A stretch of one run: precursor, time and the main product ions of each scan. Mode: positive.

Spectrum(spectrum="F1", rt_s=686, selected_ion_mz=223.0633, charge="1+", msms=[(223.0638, 100.0), (109.1015, 68.3), (95.0858, 64.4), (107.0856, 38.7), (170.8391, 36.2), (136.0859, 35.3), (170.1812, 32.7), (104.0704, 31.4), (99.0126, 31.1), (127.0780, 29.7)])

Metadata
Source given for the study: Ocean Environmental Samples
MS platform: Q Exactive
Method: Q Exactive
Project: 220420 CCEP2107Colimitation EnvMetabOrbi
Repository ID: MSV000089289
